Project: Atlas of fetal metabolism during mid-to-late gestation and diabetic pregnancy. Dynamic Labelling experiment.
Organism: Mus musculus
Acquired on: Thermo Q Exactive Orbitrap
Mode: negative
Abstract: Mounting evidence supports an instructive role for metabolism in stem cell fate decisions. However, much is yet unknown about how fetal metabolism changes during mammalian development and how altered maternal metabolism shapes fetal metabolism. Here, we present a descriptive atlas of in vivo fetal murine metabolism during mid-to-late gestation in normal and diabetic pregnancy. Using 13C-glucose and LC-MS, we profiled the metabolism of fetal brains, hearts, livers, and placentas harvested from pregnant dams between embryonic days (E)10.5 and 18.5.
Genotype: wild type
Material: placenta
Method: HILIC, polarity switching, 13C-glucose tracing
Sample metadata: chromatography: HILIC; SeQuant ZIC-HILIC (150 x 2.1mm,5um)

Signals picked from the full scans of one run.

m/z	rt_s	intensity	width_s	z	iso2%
413.1658	246	2.5e4	23	-	-
267.0585	246	2.3e4	23	-	-
136.0265	246	2.0e4	19	-	-
174.0392	246	2.0e4	26	-	-
206.0044	246	1.7e4	13	-	-
411.1248	246	1.4e4	17	-	-
404.1289	249	1.6e5	19	1	-
144.0286	249	7.4e4	26	-	-
126.0180	249	5.7e4	29	-	-
253.0485	249	5.5e4	26	-	-
139.0496	249	3.6e4	32	-	-
313.1367	249	3.4e4	19	-	-
137.0226	249	2.4e4	23	-	-
182.0112	249	2.3e4	16	-	-
210.0427	249	2.3e4	26	-	-
286.9984	249	2.1e4	13	-	-
92.0238	249	2.1e4	69	-	-
318.0803	249	1.9e4	16	-	-
130.9295	249	1.4e4	64	-	-
396.1865	249	1.2e4	33	-	-
144.0438	252	1.2e5	22	-	-
343.1104	252	1.2e5	13	-	-
168.0260	252	1.0e5	29	-	-
142.9904	252	5.5e4	13	-	-
225.0534	252	5.4e4	25	-	-
406.1447	252	5.1e4	13	-	-
127.0496	252	4.8e4	69	-	-
176.0006	252	4.2e4	16	-	-
255.9802	252	3.9e4	46	-	-
219.0971	252	3.6e4	29	-	-
329.0948	252	3.4e4	16	-	-
84.0439	252	3.2e4	32	-	-
437.0719	252	2.8e4	35	-	-
229.0579	252	2.6e4	16	-	-
334.0251	252	2.3e4	16	-	-
352.1472	252	1.8e4	19	-	-
273.9909	252	1.7e4	19	-	-
244.0425	252	1.5e4	19	-	-
94.9822	252	1.2e4	32	-	-
288.0427	252	1.2e4	13	-	-
146.0501	252	1.1e4	16	-	-
146.0381	252	1.1e4	16	-	-
141.0653	252	1.1e4	33	-	-
136.9897	252	9.1e3	19	-	-
187.0708	256	1.5e5	32	-	-
74.0232	256	1.5e5	62	-	-
207.0759	256	9.4e4	16	-	-
354.1387	256	7.0e4	16	-	-
130.0801	256	4.6e4	13	-	-
104.0337	256	4.2e4	29	-	-
128.0286	256	4.0e4	19	-	-
174.0153	256	3.6e4	22	-	-
334.0763	256	2.9e4	13	-	-
253.1180	256	2.9e4	16	-	-
129.0307	256	2.8e4	16	-	-
106.9792	256	2.6e4	13	-	-
176.0701	256	2.6e4	32	-	-
128.0376	256	2.4e4	26	-	-
455.0822	256	2.3e4	64	-	-
310.9720	256	2.0e4	16	-	-
312.9518	256	1.8e4	13	-	-
328.1539	256	1.4e4	52	-	-
229.0703	256	1.2e4	42	-	-
215.0533	256	1.2e4	42	-	-
221.0587	256	1.2e4	26	-	-
185.0440	256	1.0e4	52	-	-
150.0002	256	9.3e3	36	-	-
205.0078	259	9.0e4	22	-	-
204.9690	259	6.6e4	19	-	-
246.9797	259	5.3e4	19	-	-
288.9903	259	4.8e4	19	-	-
182.9869	259	2.0e4	53	-	-
97.0279	259	1.8e4	32	-	-
70.0283	259	1.5e4	26	-	-
196.0635	259	1.3e4	31	-	-
305.2139	259	1.1e4	65	-	-
161.0438	262	1.2e5	25	-	-
113.0228	262	1.1e5	32	-	-
224.0887	262	1.1e5	34	-	-
185.0204	262	7.8e4	32	-	-
143.0333	262	6.5e4	49	-	-
366.1021	262	5.9e4	38	-	-
226.0818	262	5.6e4	25	-	-
270.1005	262	5.1e4	31	-	-
203.0657	262	4.6e4	38	-	-
137.0339	262	4.4e4	119	-	-
180.0987	262	3.9e4	34	-	-
158.0806	262	3.6e4	50	-	-
123.0047	262	2.8e4	19	-	-
308.0709	262	2.7e4	22	-	-
511.1854	262	2.6e4	13	-	-
255.1085	262	2.4e4	35	-	-
248.0560	262	2.2e4	16	-	-
256.0923	262	1.9e4	29	-	-
356.0299	262	1.7e4	13	-	-
158.0441	262	1.5e4	25	-	-
250.0556	262	1.3e4	29	-	-
186.0762	262	1.1e4	46	-	-
142.9944	265	1.3e5	37	-	-
286.0894	265	8.8e4	34	-	-
183.0258	265	8.7e4	31	-	-
103.0133	265	8.7e4	16	-	-
141.0151	265	4.3e4	28	-	-
159.0282	265	3.4e4	34	-	-
136.0499	265	3.4e4	207	-	-
105.0442	265	3.3e4	200	-	-
404.1652	265	2.8e4	47	-	-
145.0497	265	2.7e4	61	-	-
182.0555	265	2.1e4	31	-	-
670.3372	265	1.8e4	13	-	-
551.2036	265	1.8e4	13	-	-
250.0657	265	1.7e4	16	-	-
185.0051	265	1.6e4	16	-	-
144.0550	265	1.3e4	45	-	-
294.9918	268	9.0e4	28	-	-
393.0825	268	6.2e4	16	-	-
134.0264	268	3.7e4	12	-	-
262.0271	268	2.8e4	13	-	-
293.9957	268	2.5e4	25	-	-
171.0394	268	2.2e4	56	-	-
215.0658	268	1.8e4	41	-	-
257.0879	268	1.8e4	16	-	-
250.0352	268	1.7e4	58	-	-
248.0785	268	1.6e4	121	-	-
138.0656	268	1.5e4	19	-	-
157.0237	271	1.8e5	25	-	-
342.1209	271	1.5e5	16	-	-
319.0749	271	1.4e5	12	-	-
289.0540	271	1.1e5	28	-	-
188.0343	271	5.0e4	25	-	-
253.0372	271	4.7e4	25	-	-
249.0536	271	1.8e4	47	-	-
139.0359	271	1.3e4	22	-	-
322.0584	274	1.7e5	15	-	-
259.1285	274	1.6e5	43	1	-
155.0445	274	1.5e5	31	-	-
100.0388	274	1.4e5	15	-	-
116.0654	274	1.2e5	12	-	-
406.1321	274	9.3e4	28	1	-
225.0977	274	8.3e4	12	-	-
180.0319	274	6.9e4	40	-	-
301.1187	274	5.6e4	9	-	-
268.0691	274	5.1e4	28	-	-
265.1213	274	5.1e4	12	-	-
130.0897	274	4.0e4	38	-	-
148.0499	274	3.6e4	99	-	-
116.0635	274	3.6e4	25	-	-
470.1864	274	3.5e4	25	-	-
91.0287	274	3.5e4	149	-	-
324.1645	274	3.3e4	22	-	-
281.0876	274	3.2e4	25	-	-
192.0320	274	3.1e4	44	-	-
307.1033	274	2.7e4	22	-	-
107.0428	274	1.9e4	240	-	-
176.1024	274	1.5e4	12	-	-
125.0452	274	1.4e4	12	-	-
187.0834	277	1.5e5	50	1	-
304.1023	277	9.0e4	15	-	-
384.1505	277	7.2e4	24	-	-
584.3005	277	6.7e4	22	1	-
293.1130	277	4.7e4	44	-	-
217.0146	277	4.1e4	27	-	-
131.0827	277	3.2e4	37	-	-
582.2456	277	3.2e4	21	-	-
173.0246	277	2.9e4	24	-	-
699.3245	277	2.5e4	21	-	-
230.1020	277	1.9e4	41	-	-
155.0140	277	1.9e4	15	-	-
103.0578	277	1.8e4	27	-	-
147.0659	277	1.7e4	21	-	-
165.0753	277	1.7e4	15	-	-
392.1657	277	1.7e4	34	-	-
94.9822	277	1.4e4	19	-	-
198.0764	277	1.3e4	62	-	-
158.1169	280	1.6e5	31	1	-
615.3425	280	1.3e5	21	1	-
381.1859	280	1.0e5	21	1	-
732.4216	280	9.1e4	15	1	-
498.2643	280	9.0e4	21	1	-
849.4996	280	8.9e4	21	1	-
966.5778	280	6.1e4	21	1	-
220.1175	280	4.8e4	37	-	-
134.9714	280	4.0e4	40	-	-
178.0529	280	3.9e4	43	-	-
419.0616	280	3.6e4	43	-	-
181.0351	280	3.0e4	18	-	-
182.0476	280	3.0e4	18	-	-
242.0421	280	2.7e4	18	-	-
933.4826	280	2.5e4	18	-	-
188.0912	280	2.3e4	46	-	-
701.3802	280	2.2e4	12	-	-
294.1776	280	2.1e4	174	-	-
637.3248	280	1.9e4	12	-	-
215.0910	280	1.9e4	62	-	-
96.9585	280	1.4e4	86	-	-
122.0343	280	1.4e4	77	-	-
374.2430	280	1.2e4	55	-	-
171.0758	283	1.8e5	21	-	-
173.0551	283	1.7e5	24	-	-
198.9902	283	9.9e4	24	-	-
